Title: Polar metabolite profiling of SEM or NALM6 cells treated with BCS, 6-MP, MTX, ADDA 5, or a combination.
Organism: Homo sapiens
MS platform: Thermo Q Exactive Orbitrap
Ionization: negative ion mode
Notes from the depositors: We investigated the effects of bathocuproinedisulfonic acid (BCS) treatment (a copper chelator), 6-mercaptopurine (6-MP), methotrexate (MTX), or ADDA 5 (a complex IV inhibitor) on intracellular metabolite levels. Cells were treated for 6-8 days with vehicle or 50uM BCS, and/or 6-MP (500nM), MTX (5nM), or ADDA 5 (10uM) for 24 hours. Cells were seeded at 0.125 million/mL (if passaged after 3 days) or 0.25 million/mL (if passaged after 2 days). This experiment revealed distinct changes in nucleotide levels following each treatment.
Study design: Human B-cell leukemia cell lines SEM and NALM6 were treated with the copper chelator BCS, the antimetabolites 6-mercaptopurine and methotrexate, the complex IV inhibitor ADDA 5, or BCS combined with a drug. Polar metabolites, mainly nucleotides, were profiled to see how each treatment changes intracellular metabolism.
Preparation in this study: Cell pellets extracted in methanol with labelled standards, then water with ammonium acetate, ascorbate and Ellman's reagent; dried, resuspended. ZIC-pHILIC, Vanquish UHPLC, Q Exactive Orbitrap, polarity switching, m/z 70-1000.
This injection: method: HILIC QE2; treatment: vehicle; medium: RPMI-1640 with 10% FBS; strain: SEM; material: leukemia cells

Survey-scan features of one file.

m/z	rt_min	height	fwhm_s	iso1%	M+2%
334.023	7.39	4.4e5	12	-	-
201.053	7.39	4.1e5	18	-	-
317.052	7.39	4.0e5	13	-	-
140.037	7.39	3.2e5	81	-	-
191.011	7.39	2.8e5	7	-	-
232.007	7.39	2.5e5	7	-	-
315.017	7.39	2.1e5	9	-	-
104.036	7.39	1.8e5	12	-	-
131.000	7.39	1.7e5	16	-	-
307.970	7.39	1.4e5	10	-	-
401.084	7.39	1.4e5	7	-	-
298.003	7.40	1.1e6	16	-	-
258.985	7.40	1.0e6	11	-	-
229.987	7.40	6.4e5	18	14	13
259.977	7.40	6.4e5	13	14	-
275.980	7.40	5.8e5	10	-	-
350.976	7.40	3.4e5	16	-	-
406.993	7.40	2.5e5	10	18	-
273.977	7.40	1.7e5	13	-	-
303.975	7.40	1.6e5	7	-	-
587.997	7.40	1.6e5	13	-	-
275.997	7.41	2.3e6	13	-	-
201.089	7.41	6.3e5	18	-	-
184.026	7.41	1.6e5	7	-	-
291.974	7.41	1.6e5	18	-	-
318.047	7.41	1.5e5	12	-	-
248.050	7.41	1.5e5	13	-	-
303.036	7.43	7.0e5	25	-	-
287.058	7.43	2.0e5	28	-	-
228.997	7.43	2.0e6	11	-	-
242.029	7.43	1.7e6	9	15	17
265.057	7.43	1.5e6	15	11	-
322.003	7.43	1.4e6	15	17	7
113.026	7.43	6.2e5	15	-	-
244.047	7.43	3.5e5	16	-	-
381.041	7.43	3.4e5	13	-	-
219.052	7.43	3.1e5	19	-	-
144.032	7.43	3.0e5	38	-	-
136.042	7.43	2.5e5	59	-	-
784.155	7.43	2.0e5	12	-	-
299.007	7.43	1.9e5	13	-	-
156.014	7.43	1.8e5	51	-	-
278.013	7.45	1.8e6	12	15	4
343.030	7.45	1.5e5	11	-	-
245.039	7.46	6.9e5	13	-	-
405.029	7.46	5.2e5	8	-	-
157.125	7.46	5.1e5	117	-	-
319.988	7.46	4.4e5	12	-	-
185.058	7.46	2.9e5	15	-	-
277.000	7.46	2.8e5	13	-	-
514.030	7.46	2.8e5	12	21	-
182.047	7.46	2.6e5	32	-	-
245.078	7.46	2.3e5	18	-	-
261.073	7.46	2.1e5	7	-	-
114.021	7.46	2.0e5	42	-	-
151.995	7.46	1.5e5	20	-	-
283.264	7.48	8.6e5	123	-	-
126.907	7.48	4.7e5	13	-	-
389.073	7.48	3.7e5	20	-	-
230.001	7.48	3.5e5	10	-	-
191.012	7.48	3.2e5	9	-	-
164.990	7.48	3.0e5	28	-	-
219.176	7.48	2.8e5	56	-	-
246.000	7.48	2.0e5	10	-	-
101.061	7.48	1.6e5	23	-	-
183.001	7.48	1.6e5	23	-	-
180.068	7.51	2.2e6	13	10	-
461.075	7.51	1.8e6	25	18	-
397.042	7.51	1.6e6	12	18	-
152.037	7.51	6.0e5	31	-	-
460.079	7.51	4.7e5	19	-	-
105.016	7.51	3.4e5	6	-	-
487.095	7.51	3.0e5	16	-	-
170.047	7.51	2.6e5	56	-	-
189.092	7.51	2.6e5	15	-	-
294.055	7.51	1.9e5	37	-	-
304.036	7.53	1.7e6	18	-	-
275.041	7.53	1.1e6	30	-	-
215.020	7.53	4.6e5	31	-	-
186.088	7.53	3.5e5	13	-	-
301.068	7.53	3.3e5	31	-	-
115.042	7.53	2.2e5	66	-	-
297.047	7.53	1.9e5	11	-	-
182.094	7.53	1.5e5	7	-	-
143.036	7.56	3.1e5	48	-	-
158.047	7.56	2.6e5	70	-	-
115.078	7.56	2.3e5	47	-	-
182.996	7.56	1.7e5	32	-	-
293.052	7.58	1.5e6	48	-	-
123.016	7.58	6.7e5	53	-	-
563.108	7.58	3.8e5	16	-	-
277.037	7.60	3.5e5	15	-	-
300.019	7.60	2.1e5	15	-	-
167.006	7.61	1.1e6	50	-	-
374.078	7.61	6.2e5	13	-	-
248.078	7.61	5.4e5	63	-	-
105.023	7.61	3.6e5	13	-	-
187.074	7.61	3.5e5	16	-	-
253.003	7.61	2.5e5	10	-	-
453.089	7.61	2.5e5	22	-	-
131.017	7.61	2.1e5	16	-	-
406.067	7.61	2.0e5	14	-	-
200.999	7.61	1.6e5	26	-	-
407.064	7.62	6.0e5	18	6	-
320.044	7.63	1.3e6	16	-	-
319.047	7.63	4.1e5	18	-	-
531.116	7.63	4.0e5	13	21	-
428.078	7.63	3.0e5	18	-	-
189.022	7.63	2.7e5	13	-	-
214.037	7.63	2.6e5	18	-	-
199.037	7.63	2.3e5	22	-	-
261.043	7.63	1.7e5	22	-	-
241.036	7.63	1.4e5	21	-	-
479.085	7.65	4.1e5	22	-	-
469.084	7.65	1.5e5	13	-	-
164.058	7.65	1.4e5	7	-	-
476.086	7.67	5.3e5	18	19	-
474.087	7.67	1.7e5	20	-	-
323.043	7.68	8.6e5	18	12	-
233.048	7.68	7.2e5	12	-	-
207.035	7.68	1.9e5	32	-	-
437.075	7.68	1.7e5	16	-	-
232.052	7.68	1.6e5	9	-	-
295.067	7.68	1.4e5	35	-	-
322.047	7.70	2.5e5	15	-	-
475.089	7.70	1.7e5	16	-	-
322.059	7.70	1.6e5	19	-	-
118.053	7.70	1.7e5	7	-	-
344.063	7.70	1.6e5	15	-	-
170.995	7.70	1.6e5	10	-	-
478.088	7.70	1.4e5	16	-	-
169.016	7.70	1.4e5	15	-	-
418.068	7.72	1.6e5	13	-	-
304.048	7.73	5.6e5	19	-	-
183.031	7.73	5.2e5	43	-	-
575.107	7.73	4.1e5	11	25	-
98.025	7.73	3.0e5	66	-	-
549.987	7.73	2.7e5	16	25	-
225.041	7.73	2.6e5	22	-	-
127.042	7.73	2.0e5	50	-	-
353.993	7.73	1.9e5	16	-	-
325.067	7.73	1.7e5	21	-	-
232.064	7.73	1.4e5	10	-	-
586.994	7.75	9.1e5	12	-	-
243.051	7.75	1.2e6	34	12	-
419.065	7.75	6.2e5	13	22	-
130.023	7.75	5.2e5	9	-	-
229.036	7.75	3.5e5	22	-	-
155.036	7.75	2.6e5	50	-	-
185.988	7.75	2.5e5	57	-	-
425.058	7.75	2.5e5	16	-	-
228.052	7.75	2.3e5	19	-	-
375.058	7.75	2.2e5	12	-	-
167.036	7.75	1.7e5	37	-	-
213.079	7.75	1.5e5	56	-	-
207.031	7.75	1.5e5	18	-	-
195.031	7.75	1.5e5	13	-	-
520.076	7.75	1.4e5	16	-	-
233.031	7.78	1.5e6	18	11	-
259.046	7.78	1.5e6	22	-	-
324.066	7.78	4.8e5	24	-	-
286.057	7.78	4.3e5	19	-	-
790.942	7.78	4.2e5	6	-	-
166.055	7.78	3.4e5	57	-	-
132.032	7.78	2.1e5	41	-	-
494.097	7.78	1.7e5	16	-	-
303.052	7.78	1.6e5	19	-	-
99.009	7.80	1.4e6	41	-	-
201.042	7.80	1.3e6	50	10	-
504.082	7.80	3.7e5	16	23	-
325.998	7.80	3.0e5	16	-	-
293.176	7.80	2.7e5	37	-	-
523.075	7.80	2.7e5	20	17	-
130.011	7.80	2.0e5	15	-	-
189.005	7.80	1.8e5	37	-	-
235.122	7.80	1.7e5	6	-	-
190.046	7.80	1.4e5	9	-	-
406.044	7.82	9.2e5	33	16	32
485.127	7.82	3.7e5	16	-	-
486.111	7.82	2.8e5	17	-	-
460.092	7.82	1.4e5	18	-	-
162.042	7.83	1.3e6	51	-	-
118.016	7.83	1.0e6	41	-	-
86.025	7.83	7.0e5	38	-	-
189.053	7.83	6.3e5	35	-	-
291.008	7.83	3.6e5	22	20	-
398.058	7.83	3.4e5	29	-	-
405.048	7.83	2.9e5	23	-	-
157.015	7.83	1.8e5	21	-	-
129.094	7.83	1.6e5	6	-	-
294.083	7.84	5.0e5	19	-	-
505.065	7.84	5.0e5	19	-	-
192.052	7.85	1.1e6	21	-	-
272.089	7.85	6.0e5	31	16	-
382.063	7.85	5.1e5	19	-	-
409.044	7.87	1.1e6	24	14	-
262.057	7.87	1.0e6	22	-	-
330.047	7.87	6.9e5	23	-	-
168.014	7.87	6.5e5	63	-	-
234.063	7.87	5.8e5	24	-	-
